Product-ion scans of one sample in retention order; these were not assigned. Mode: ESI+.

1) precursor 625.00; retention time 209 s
Dominant (over 60%)	107.059; 120.081; 136.062; 184.074; 357.181; 394.231
Major (25 to 60%)	84.960; 86.097; 112.112; 189.138; 201.047; 279.095; 479.284; 508.143

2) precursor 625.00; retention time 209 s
Dominant (over 60%)	86.097; 107.060; 120.081; 394.232
Major (25 to 60%)	70.066; 72.081; 77.039; 84.960; 112.112; 136.063; 184.074; 189.139; 357.183; 508.145

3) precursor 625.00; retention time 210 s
Dominant (over 60%)	394.231
Major (25 to 60%)	86.097; 107.059; 120.081; 136.063; 184.074; 357.181; 508.143; 533.147
Minor (5 to 25%)	112.113; 189.138; 279.094; 329.084; 395.234

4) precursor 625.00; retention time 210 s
Dominant (over 60%)	394.231
Major (25 to 60%)	86.097; 120.081; 136.063; 357.181; 508.142; 533.148
Minor (5 to 25%)	107.060; 112.112; 184.073; 279.094; 329.085; 395.234; 433.203

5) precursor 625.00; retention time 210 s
Dominant (over 60%)	394.231
Major (25 to 60%)	86.097; 120.081; 136.064; 357.180; 409.183; 508.143; 533.148
Minor (5 to 25%)	112.113; 121.029; 184.074; 279.094; 395.233; 433.205

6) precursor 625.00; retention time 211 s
Dominant (over 60%)	394.231; 508.143
Major (25 to 60%)	86.097; 112.113; 120.081; 136.063; 279.094; 409.185; 433.203
Minor (5 to 25%)	84.960; 107.051; 289.162; 357.181; 506.331

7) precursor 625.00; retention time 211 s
Dominant (over 60%)	120.081; 136.063; 394.231; 409.183; 508.143
Major (25 to 60%)	84.960; 86.097; 112.112; 201.047; 213.123; 279.094; 289.163; 303.142; 433.202

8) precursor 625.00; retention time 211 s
Dominant (over 60%)	136.063; 394.231; 409.184
Major (25 to 60%)	84.960; 86.096; 112.112; 120.081; 201.047; 213.124; 279.094; 303.142; 433.202; 508.143; 541.189

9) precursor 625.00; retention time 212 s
Dominant (over 60%)	136.063; 394.230; 409.184
Major (25 to 60%)	84.960; 86.097; 112.113; 120.081; 213.123; 279.094; 289.164; 303.142; 433.203; 506.332; 568.307

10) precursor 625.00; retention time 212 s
Dominant (over 60%)	86.097; 394.230; 409.184
Major (25 to 60%)	112.112; 120.081; 136.063; 156.078; 213.123; 279.093; 289.163; 303.143; 433.202; 506.331; 568.308

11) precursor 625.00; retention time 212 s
Dominant (over 60%)	86.097; 394.231; 409.184
Major (25 to 60%)	84.960; 112.112; 120.081; 136.064; 213.124; 279.094; 289.162; 303.143; 433.204; 506.331; 568.307

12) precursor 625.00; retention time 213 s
Dominant (over 60%)	394.231
Major (25 to 60%)	86.097; 120.081; 136.063; 289.162; 409.184; 433.204
Minor (5 to 25%)	112.112; 213.124; 279.094; 303.143; 395.234; 407.190; 506.331

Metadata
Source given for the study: cover crops
Material: root exudate
Method: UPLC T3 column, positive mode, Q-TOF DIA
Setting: hydroponic
Project: CoverCrop RootExudates LCMS/MS DIA
MassIVE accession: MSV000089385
